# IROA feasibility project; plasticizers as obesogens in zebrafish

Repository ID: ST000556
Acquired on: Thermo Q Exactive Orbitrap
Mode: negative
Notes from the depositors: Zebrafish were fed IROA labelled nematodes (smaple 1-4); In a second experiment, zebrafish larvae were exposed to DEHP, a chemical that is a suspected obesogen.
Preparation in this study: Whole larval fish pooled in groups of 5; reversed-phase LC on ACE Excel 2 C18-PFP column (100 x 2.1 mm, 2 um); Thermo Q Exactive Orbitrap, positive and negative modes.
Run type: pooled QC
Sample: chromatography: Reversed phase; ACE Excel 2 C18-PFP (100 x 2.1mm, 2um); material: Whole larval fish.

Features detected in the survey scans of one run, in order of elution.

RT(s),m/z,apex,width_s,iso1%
45,339.110,1.6e5,2,-
45,167.997,1.5e5,2,-
45,306.100,1.4e5,2,-
45,100.016,1.3e5,1,-
45,286.059,7.5e4,2,-
45,275.021,4.7e5,2,-
45,309.099,3.9e5,2,-
45,555.154,3.9e5,1,-
45,122.975,3.4e5,2,-
45,383.099,2.8e5,2,-
45,457.100,2.7e5,2,-
45,465.087,2.2e5,1,-
45,554.157,2.0e5,1,-
45,96.960,1.9e5,5,-
45,240.033,1.8e5,1,-
45,154.898,1.7e5,4,-
45,351.074,1.6e5,2,-
45,159.024,1.5e5,2,-
45,379.068,1.5e5,2,-
45,130.051,1.4e5,1,-
45,320.048,1.2e5,1,-
45,248.046,1.1e5,2,-
45,160.038,1.0e5,1,-
45,126.987,9.9e4,1,-
45,274.025,9.8e4,1,-
45,321.027,8.9e4,2,-
45,187.038,4.7e5,3,-
45,294.050,4.7e5,2,-
45,249.042,3.6e5,2,-
45,352.027,2.9e5,2,-
45,176.005,2.7e5,2,-
45,195.992,1.8e5,2,-
45,283.945,1.8e5,2,-
45,146.867,1.5e5,2,-
45,136.007,1.3e5,1,-
45,152.996,1.1e5,2,-
45,202.001,1.0e5,1,-
45,157.027,5.2e5,2,-
45,350.031,5.1e5,2,-
45,205.052,2.6e5,2,-
